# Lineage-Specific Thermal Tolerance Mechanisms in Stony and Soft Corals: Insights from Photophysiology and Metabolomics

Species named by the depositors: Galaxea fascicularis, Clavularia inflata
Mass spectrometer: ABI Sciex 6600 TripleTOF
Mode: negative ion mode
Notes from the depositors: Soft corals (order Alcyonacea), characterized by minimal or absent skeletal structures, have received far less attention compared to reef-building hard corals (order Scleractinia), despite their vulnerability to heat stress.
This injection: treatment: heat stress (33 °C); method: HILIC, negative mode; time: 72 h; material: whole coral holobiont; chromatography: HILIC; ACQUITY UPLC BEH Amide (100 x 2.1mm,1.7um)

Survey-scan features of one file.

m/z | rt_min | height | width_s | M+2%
656.180 | 0.94 | 4.6e3 | 3 | -
1037.476 | 0.95 | 2.6e4 | 13 | -
845.486 | 0.95 | 1.9e4 | 7 | -
418.184 | 0.95 | 1.5e4 | 10 | -
597.125 | 0.95 | 1.0e4 | 10 | -
937.509 | 0.95 | 8.8e3 | 6 | -
485.224 | 0.95 | 8.7e3 | 13 | -
474.134 | 0.95 | 7.7e3 | 5 | -
408.805 | 0.95 | 6.0e3 | 8 | -
587.139 | 0.95 | 5.6e3 | 3 | -
453.030 | 0.95 | 4.5e3 | 12 | -
240.749 | 0.95 | 3.9e3 | 8 | -
362.050 | 0.95 | 3.5e3 | 4 | -
367.209 | 0.95 | 3.5e3 | 3 | -
410.220 | 0.95 | 3.5e3 | 4 | -
178.843 | 0.96 | 1.7e4 | 15 | -
419.255 | 0.96 | 1.4e4 | 4 | -
447.115 | 0.96 | 1.2e4 | 7 | -
836.464 | 0.96 | 1.2e4 | 8 | -
571.141 | 0.96 | 8.3e3 | 6 | -
318.956 | 0.96 | 7.9e3 | 11 | -
595.127 | 0.96 | 7.6e3 | 8 | -
293.078 | 0.96 | 7.3e3 | 6 | -
888.504 | 0.96 | 6.8e3 | 8 | -
658.177 | 0.96 | 6.5e3 | 4 | -
649.232 | 0.96 | 6.4e3 | 4 | -
887.485 | 0.96 | 5.0e3 | 7 | -
515.121 | 0.96 | 4.4e3 | 4 | -
818.467 | 0.96 | 3.5e3 | 4 | -
657.183 | 0.96 | 3.5e3 | 3 | -
274.089 | 0.96 | 3.2e3 | 4 | -
297.169 | 0.97 | 4.2e4 | 4 | -
874.524 | 0.97 | 3.5e4 | 11 | -
343.226 | 0.97 | 2.2e4 | 4 | -
180.841 | 0.97 | 1.7e4 | 15 | -
275.067 | 0.97 | 1.6e4 | 9 | -
348.183 | 0.97 | 1.6e4 | 6 | -
316.958 | 0.97 | 8.1e3 | 11 | -
885.477 | 0.97 | 7.5e3 | 6 | -
569.147 | 0.97 | 7.2e3 | 6 | -
597.068 | 0.97 | 5.6e3 | 6 | -
412.141 | 0.97 | 5.5e3 | 6 | -
336.117 | 0.97 | 5.4e3 | 6 | -
701.193 | 0.97 | 5.4e3 | 9 | -
860.472 | 0.97 | 4.4e3 | 6 | -
812.461 | 0.97 | 3.7e3 | 6 | -
413.960 | 0.97 | 3.0e3 | 5 | -
334.969 | 0.97 | 3.0e3 | 6 | -
685.198 | 0.98 | 4.4e4 | 3 | -
361.236 | 0.98 | 2.4e4 | 6 | -
529.164 | 0.98 | 1.5e4 | 5 | -
571.242 | 0.98 | 1.2e4 | 10 | -
822.485 | 0.98 | 9.0e3 | 8 | -
599.067 | 0.98 | 7.0e3 | 4 | -
266.979 | 0.98 | 6.2e3 | 3 | -
439.144 | 0.98 | 4.5e3 | 5 | -
472.036 | 0.98 | 4.3e3 | 4 | -
354.978 | 0.98 | 3.9e3 | 5 | -
367.022 | 0.98 | 3.9e3 | 11 | -
291.195 | 0.99 | 2.0e4 | 4 | -
391.223 | 0.99 | 1.7e4 | 6 | -
433.016 | 0.99 | 7.5e3 | 4 | -
345.081 | 0.99 | 6.4e3 | 18 | -
441.145 | 0.99 | 5.3e3 | 4 | -
498.112 | 0.99 | 4.2e3 | 5 | -
350.201 | 0.99 | 3.6e3 | 16 | -
271.984 | 0.99 | 3.6e3 | 10 | -
802.433 | 0.99 | 3.2e3 | 4 | -
363.017 | 1.00 | 2.4e4 | 4 | -
365.015 | 1.00 | 2.1e4 | 4 | -
1011.460 | 1.00 | 2.1e4 | 13 | 101
474.210 | 1.00 | 1.5e4 | 11 | -
573.242 | 1.00 | 1.4e4 | 5 | -
467.046 | 1.00 | 1.3e4 | 5 | -
1038.478 | 1.00 | 1.3e4 | 8 | -
834.452 | 1.00 | 1.3e4 | 10 | -
878.540 | 1.00 | 1.2e4 | 7 | -
886.483 | 1.00 | 9.3e3 | 6 | -
838.482 | 1.00 | 8.3e3 | 15 | -
475.152 | 1.00 | 7.5e3 | 5 | -
408.240 | 1.00 | 7.3e3 | 10 | -
824.501 | 1.00 | 7.1e3 | 9 | -
621.383 | 1.00 | 6.5e3 | 10 | -
873.517 | 1.00 | 5.6e3 | 8 | -
852.521 | 1.00 | 5.1e3 | 5 | -
481.058 | 1.00 | 4.1e3 | 4 | -
596.439 | 1.00 | 3.8e3 | 6 | -
912.499 | 1.00 | 2.6e3 | 4 | -
571.308 | 1.01 | 3.3e4 | 6 | -
301.216 | 1.01 | 3.1e4 | 4 | -
366.018 | 1.01 | 2.5e4 | 13 | -
1039.480 | 1.01 | 2.5e4 | 13 | 27
465.046 | 1.01 | 1.7e4 | 4 | -
541.116 | 1.01 | 1.1e4 | 10 | -
543.113 | 1.01 | 1.0e4 | 10 | -
864.531 | 1.01 | 9.1e3 | 6 | -
489.102 | 1.01 | 8.7e3 | 4 | -
282.133 | 1.01 | 6.7e3 | 6 | -
820.481 | 1.01 | 6.3e3 | 8 | -
155.070 | 1.01 | 6.0e3 | 10 | -
570.300 | 1.01 | 5.2e3 | 3 | -
833.458 | 1.01 | 4.8e3 | 7 | -
406.973 | 1.01 | 4.3e3 | 4 | -
330.926 | 1.01 | 2.5e3 | 4 | -
289.180 | 1.02 | 4.3e4 | 4 | -
415.144 | 1.02 | 2.2e4 | 4 | 79
487.094 | 1.02 | 2.1e4 | 3 | -
481.195 | 1.02 | 1.5e4 | 4 | -
479.199 | 1.02 | 1.5e4 | 4 | -
236.092 | 1.02 | 1.3e4 | 10 | -
485.090 | 1.02 | 9.7e3 | 5 | -
473.150 | 1.02 | 6.8e3 | 4 | -
512.290 | 1.02 | 5.0e3 | 7 | -
339.082 | 1.02 | 3.0e3 | 6 | -
270.982 | 1.03 | 2.5e4 | 15 | -
393.225 | 1.03 | 1.4e4 | 5 | -
890.556 | 1.03 | 1.1e4 | 8 | -
299.199 | 1.03 | 8.8e3 | 4 | -
892.567 | 1.03 | 8.3e3 | 9 | -
478.025 | 1.03 | 8.0e3 | 4 | -
383.278 | 1.03 | 7.8e3 | 7 | -
835.465 | 1.03 | 5.1e3 | 6 | -
461.071 | 1.03 | 3.7e3 | 6 | -
368.015 | 1.04 | 2.4e4 | 13 | -
827.593 | 1.04 | 2.1e4 | 16 | -
383.205 | 1.04 | 1.0e4 | 8 | -
628.148 | 1.04 | 9.8e3 | 6 | -
630.146 | 1.04 | 9.7e3 | 6 | -
862.532 | 1.04 | 8.9e3 | 9 | -
515.142 | 1.04 | 6.4e3 | 8 | -
480.025 | 1.04 | 6.3e3 | 3 | -
888.544 | 1.04 | 5.5e3 | 6 | -
530.149 | 1.04 | 5.1e3 | 5 | -
357.045 | 1.04 | 4.1e3 | 10 | -
143.107 | 1.04 | 4.0e3 | 15 | -
619.370 | 1.04 | 3.2e3 | 7 | -
865.511 | 1.05 | 3.0e4 | 10 | 20
864.539 | 1.05 | 1.2e4 | 3 | -
836.477 | 1.05 | 7.4e3 | 3 | -
852.607 | 1.05 | 5.9e3 | 14 | -
529.214 | 1.05 | 4.2e3 | 10 | -
235.134 | 1.05 | 3.5e3 | 3 | -
854.624 | 1.06 | 1.5e4 | 15 | 36
824.574 | 1.06 | 1.2e4 | 13 | -
226.307 | 1.06 | 8.5e3 | 12 | -
727.283 | 1.06 | 7.3e3 | 5 | -
725.284 | 1.06 | 6.3e3 | 6 | -
151.025 | 1.06 | 5.4e3 | 4 | -
581.127 | 1.06 | 3.1e3 | 5 | -
241.071 | 1.07 | 1.6e4 | 5 | -
565.330 | 1.07 | 1.4e4 | 12 | -
129.055 | 1.07 | 1.3e4 | 9 | -
293.175 | 1.07 | 1.0e4 | 13 | -
802.556 | 1.07 | 9.0e3 | 4 | 45
858.600 | 1.07 | 8.0e3 | 7 | -
812.549 | 1.07 | 6.8e3 | 10 | -
593.354 | 1.07 | 6.2e3 | 11 | -
725.527 | 1.07 | 4.8e3 | 18 | -
269.210 | 1.07 | 4.7e3 | 5 | -
778.569 | 1.07 | 4.2e3 | 12 | -
305.174 | 1.07 | 3.9e3 | 7 | -
219.174 | 1.07 | 3.6e3 | 27 | -
776.557 | 1.07 | 2.6e3 | 4 | -
829.572 | 1.08 | 1.6e4 | 13 | -
125.024 | 1.08 | 7.4e3 | 8 | -
1017.579 | 1.08 | 7.2e3 | 5 | -
273.221 | 1.08 | 4.7e3 | 10 | -
719.187 | 1.08 | 4.7e3 | 7 | -
76.970 | 1.08 | 4.5e3 | 25 | -
910.611 | 1.08 | 4.3e3 | 19 | -
237.089 | 1.08 | 4.2e3 | 13 | -
810.639 | 1.08 | 3.5e3 | 4 | -
96.960 | 1.08 | 3.3e3 | 7 | -
271.226 | 1.10 | 1.5e4 | 12 | -
912.626 | 1.10 | 1.0e4 | 13 | -
373.101 | 1.10 | 9.1e3 | 64 | -
832.575 | 1.10 | 7.7e3 | 20 | -
171.052 | 1.10 | 7.3e3 | 37 | -
125.060 | 1.10 | 7.1e3 | 11 | -
154.050 | 1.10 | 6.3e3 | 7 | -
782.609 | 1.10 | 6.3e3 | 5 | -
262.987 | 1.10 | 6.0e3 | 76 | -
831.576 | 1.10 | 5.7e3 | 16 | -
882.582 | 1.10 | 5.5e3 | 19 | -
182.999 | 1.10 | 5.2e3 | 13 | -
183.055 | 1.10 | 4.6e3 | 7 | -
362.106 | 1.10 | 4.5e3 | 3 | -
264.967 | 1.10 | 4.4e3 | 23 | -
250.109 | 1.10 | 3.9e3 | 6 | -
566.325 | 1.10 | 3.9e3 | 3 | -
222.040 | 1.10 | 3.8e3 | 29 | -
282.061 | 1.10 | 3.7e3 | 20 | -
238.036 | 1.10 | 3.6e3 | 9 | -
377.153 | 1.10 | 3.3e3 | 21 | -
717.188 | 1.10 | 3.1e3 | 5 | -
223.029 | 1.10 | 3.0e3 | 9 | -
134.024 | 1.10 | 2.9e3 | 7 | -
277.116 | 1.11 | 2.8e4 | 10 | -
884.598 | 1.11 | 2.4e4 | 17 | 30
562.311 | 1.11 | 1.6e4 | 12 | -
839.491 | 1.11 | 1.4e4 | 13 | 27
190.086 | 1.11 | 1.1e4 | 8 | -
337.135 | 1.11 | 9.9e3 | 6 | -
157.123 | 1.11 | 9.3e3 | 94 | -
611.217 | 1.11 | 5.9e3 | 6 | -
566.214 | 1.11 | 5.9e3 | 17 | -
475.223 | 1.11 | 5.1e3 | 7 | -
874.567 | 1.11 | 5.1e3 | 9 | -
538.303 | 1.11 | 4.9e3 | 14 | -
65.998 | 1.11 | 4.9e3 | 24 | -
237.085 | 1.11 | 4.4e3 | 19 | -
313.097 | 1.11 | 4.3e3 | 9 | -
416.208 | 1.11 | 4.2e3 | 9 | -
299.087 | 1.11 | 3.9e3 | 9 | -
304.235 | 1.11 | 3.6e3 | 7 | -
220.145 | 1.11 | 3.3e3 | 6 | -
859.608 | 1.11 | 3.1e3 | 7 | -
175.058 | 1.11 | 2.9e3 | 3 | -
169.085 | 1.12 | 6.3e3 | 9 | -
713.249 | 1.12 | 6.0e3 | 12 | -
150.022 | 1.12 | 4.1e3 | 11 | -
453.245 | 1.12 | 3.9e3 | 7 | -
395.143 | 1.13 | 1.4e4 | 8 | -
177.033 | 1.13 | 1.2e4 | 9 | -
292.099 | 1.13 | 7.5e3 | 5 | -
358.114 | 1.13 | 7.0e3 | 11 | -
184.133 | 1.13 | 6.3e3 | 11 | -
525.282 | 1.13 | 6.3e3 | 11 | -
506.272 | 1.13 | 4.4e3 | 7 | -
655.329 | 1.13 | 4.0e3 | 7 | -
336.143 | 1.13 | 3.4e3 | 7 | -
439.141 | 1.13 | 3.2e3 | 6 | -
122.024 | 1.13 | 2.8e3 | 3 | -
217.097 | 1.14 | 9.3e3 | 9 | -
816.497 | 1.14 | 5.0e3 | 9 | -
371.197 | 1.14 | 3.4e3 | 5 | -
121.029 | 1.14 | 3.4e3 | 21 | -
405.274 | 1.15 | 3.5e4 | 11 | -
283.263 | 1.15 | 2.1e4 | 72 | -
97.029 | 1.15 | 1.2e4 | 41 | -
228.122 | 1.15 | 5.8e3 | 14 | -
813.478 | 1.16 | 3.8e4 | 10 | -
367.210 | 1.16 | 2.6e4 | 9 | -
171.077 | 1.16 | 2.0e4 | 10 | -
188.001 | 1.16 | 1.9e4 | 21 | -
137.060 | 1.16 | 7.3e3 | 11 | -
726.547 | 1.16 | 6.8e3 | 11 | -
323.107 | 1.16 | 5.2e3 | 9 | -
220.070 | 1.16 | 4.7e3 | 7 | -
232.055 | 1.16 | 4.5e3 | 8 | -
341.098 | 1.16 | 4.5e3 | 9 | -
140.035 | 1.16 | 4.0e3 | 26 | -
117.928 | 1.16 | 3.6e3 | 42 | -
180.066 | 1.16 | 3.3e3 | 7 | -
593.230 | 1.16 | 3.3e3 | 6 | -
285.074 | 1.16 | 3.1e3 | 7 | -
165.067 | 1.16 | 2.8e3 | 7 | -
289.074 | 1.17 | 2.5e4 | 27 | -
565.211 | 1.17 | 2.1e4 | 17 | -
819.524 | 1.17 | 1.0e4 | 11 | -
365.098 | 1.17 | 9.2e3 | 23 | -
637.263 | 1.17 | 8.2e3 | 7 | -
993.541 | 1.17 | 8.1e3 | 11 | -
494.175 | 1.17 | 7.3e3 | 13 | -
231.103 | 1.17 | 7.0e3 | 25 | -
349.235 | 1.17 | 6.1e3 | 11 | -
844.583 | 1.17 | 6.1e3 | 11 | -
554.162 | 1.17 | 5.3e3 | 14 | -
755.290 | 1.17 | 5.1e3 | 5 | -
673.241 | 1.17 | 5.0e3 | 5 | -
369.078 | 1.17 | 4.3e3 | 7 | -
186.040 | 1.17 | 4.3e3 | 37 | -
549.291 | 1.17 | 4.1e3 | 5 | -
144.039 | 1.17 | 3.9e3 | 29 | -
391.152 | 1.17 | 2.9e3 | 5 | -
237.033 | 1.19 | 2.5e4 | 17 | -
89.024 | 1.19 | 1.7e4 | 29 | -
290.072 | 1.19 | 9.7e3 | 16 | -
789.479 | 1.19 | 9.0e3 | 10 | -
267.195 | 1.19 | 9.0e3 | 9 | -
100.004 | 1.19 | 6.5e3 | 23 | -
148.040 | 1.19 | 6.0e3 | 23 | -
541.200 | 1.19 | 4.8e3 | 7 | -
700.257 | 1.19 | 4.6e3 | 5 | -
796.514 | 1.19 | 3.8e3 | 6 | -
168.029 | 1.19 | 3.5e3 | 13 | -
487.179 | 1.19 | 3.3e3 | 10 | -
292.118 | 1.19 | 3.3e3 | 5 | -
249.974 | 1.20 | 4.4e4 | 95 | -
242.050 | 1.20 | 2.8e4 | 13 | -
124.040 | 1.20 | 1.1e4 | 20 | -
403.258 | 1.20 | 5.9e3 | 10 | -
712.256 | 1.20 | 3.5e3 | 3 | -
276.086 | 1.21 | 4.5e4 | 33 | -
325.049 | 1.21 | 4.0e4 | 15 | -
771.513 | 1.21 | 2.8e4 | 11 | -
215.102 | 1.21 | 2.8e4 | 11 | -
281.113 | 1.21 | 1.0e4 | 11 | -
233.154 | 1.21 | 7.0e3 | 86 | -
817.513 | 1.21 | 6.5e3 | 11 | -
248.187 | 1.21 | 5.1e3 | 63 | -
333.083 | 1.21 | 4.8e3 | 15 | -
182.045 | 1.21 | 2.9e3 | 13 | -
712.536 | 1.21 | 2.9e3 | 5 | -
791.494 | 1.22 | 3.4e4 | 13 | -
208.060 | 1.22 | 3.2e4 | 7 | -
254.102 | 1.22 | 2.6e4 | 8 | -
141.055 | 1.22 | 2.1e4 | 8 | -
269.065 | 1.22 | 1.7e4 | 9 | -
769.494 | 1.22 | 1.6e4 | 14 | -
206.021 | 1.22 | 1.2e4 | 38 | -
185.044 | 1.22 | 9.8e3 | 72 | -
743.495 | 1.22 | 9.7e3 | 10 | -
164.071 | 1.22 | 7.6e3 | 7 | -
612.235 | 1.22 | 7.0e3 | 9 | -
787.462 | 1.22 | 5.2e3 | 11 | -
486.168 | 1.22 | 5.1e3 | 5 | -
821.536 | 1.22 | 4.3e3 | 8 | -
387.182 | 1.22 | 2.5e3 | 5 | -
550.311 | 1.23 | 4.4e4 | 12 | -
379.149 | 1.23 | 1.2e4 | 6 | -
566.311 | 1.23 | 7.0e3 | 8 | -
621.433 | 1.23 | 5.2e3 | 6 | -
217.143 | 1.24 | 2.2e4 | 5 | -
429.112 | 1.24 | 9.5e3 | 18 | -
755.484 | 1.24 | 2.8e3 | 8 | -
568.211 | 1.24 | 2.7e3 | 4 | -
308.087 | 1.25 | 1.1e4 | 34 | -
335.086 | 1.25 | 5.2e3 | 31 | -
785.446 | 1.25 | 4.9e3 | 14 | -
224.073 | 1.25 | 4.2e3 | 10 | -
481.154 | 1.25 | 3.2e3 | 5 | -
996.539 | 1.25 | 3.1e3 | 3 | -
536.185 | 1.25 | 3.1e3 | 12 | -
151.042 | 1.25 | 3.0e3 | 9 | -
339.081 | 1.25 | 3.0e3 | 9 | -
197.063 | 1.26 | 2.5e4 | 21 | -
510.170 | 1.26 | 2.2e4 | 29 | -
551.319 | 1.26 | 1.5e4 | 11 | -
277.090 | 1.26 | 1.2e4 | 11 | -
231.069 | 1.26 | 1.0e4 | 20 | -
99.925 | 1.26 | 9.5e3 | 57 | -
471.123 | 1.26 | 8.3e3 | 10 | -
354.100 | 1.26 | 6.9e3 | 31 | -
273.185 | 1.26 | 6.2e3 | 5 | -
281.063 | 1.26 | 5.2e3 | 11 | -
515.134 | 1.26 | 4.6e3 | 13 | -
297.081 | 1.26 | 4.6e3 | 23 | -
480.157 | 1.26 | 4.4e3 | 23 | -
831.583 | 1.26 | 4.1e3 | 6 | -
450.097 | 1.26 | 3.8e3 | 15 | -
416.093 | 1.26 | 3.6e3 | 7 | -
178.050 | 1.26 | 3.4e3 | 18 | -
203.071 | 1.26 | 3.3e3 | 5 | -
264.085 | 1.27 | 2.1e4 | 21 | -
291.195 | 1.27 | 1.5e4 | 5 | -
548.294 | 1.27 | 1.4e4 | 11 | -
292.094 | 1.27 | 1.0e4 | 8 | -
581.192 | 1.27 | 8.7e3 | 6 | -
250.071 | 1.27 | 8.6e3 | 53 | -
170.996 | 1.27 | 6.0e3 | 13 | -
72.993 | 1.27 | 5.0e3 | 29 | -
323.077 | 1.27 | 4.5e3 | 5 | -
274.058 | 1.27 | 4.4e3 | 7 | -
305.101 | 1.27 | 4.0e3 | 8 | -
388.087 | 1.27 | 3.7e3 | 7 | -
79.957 | 1.27 | 3.7e3 | 18 | -
254.067 | 1.27 | 3.4e3 | 9 | -
757.498 | 1.29 | 3.5e4 | 11 | 18
246.070 | 1.29 | 2.5e4 | 16 | -
379.247 | 1.29 | 1.6e4 | 21 | -
273.085 | 1.29 | 9.5e3 | 18 | -
219.051 | 1.29 | 6.5e3 | 7 | -
259.060 | 1.29 | 4.1e3 | 8 | -
300.039 | 1.29 | 3.6e3 | 12 | -
220.145 | 1.29 | 2.7e3 | 8 | -
522.280 | 1.30 | 4.4e4 | 14 | -
761.448 | 1.30 | 2.8e4 | 12 | -
267.061 | 1.30 | 2.7e4 | 29 | -
347.184 | 1.30 | 2.0e4 | 9 | -
394.119 | 1.30 | 1.0e4 | 24 | -
652.263 | 1.30 | 8.9e3 | 20 | -
208.020 | 1.30 | 5.4e3 | 27 | -
228.033 | 1.30 | 5.2e3 | 7 | -
253.092 | 1.30 | 4.8e3 | 3 | -
227.200 | 1.30 | 4.7e3 | 38 | -
235.047 | 1.30 | 4.6e3 | 13 | -
350.204 | 1.30 | 4.2e3 | 21 | -
204.067 | 1.30 | 3.9e3 | 17 | -
411.235 | 1.30 | 3.8e3 | 4 | -
262.038 | 1.30 | 3.8e3 | 8 | -
125.928 | 1.30 | 3.5e3 | 38 | -
763.039 | 1.30 | 3.3e3 | 4 | -
699.358 | 1.30 | 3.2e3 | 5 | -
80.965 | 1.30 | 2.7e3 | 6 | -
737.447 | 1.31 | 4.1e4 | 15 | 20
403.128 | 1.31 | 7.7e3 | 11 | -
339.119 | 1.31 | 5.1e3 | 23 | -
361.235 | 1.31 | 4.4e3 | 17 | -
344.059 | 1.31 | 4.2e3 | 27 | -
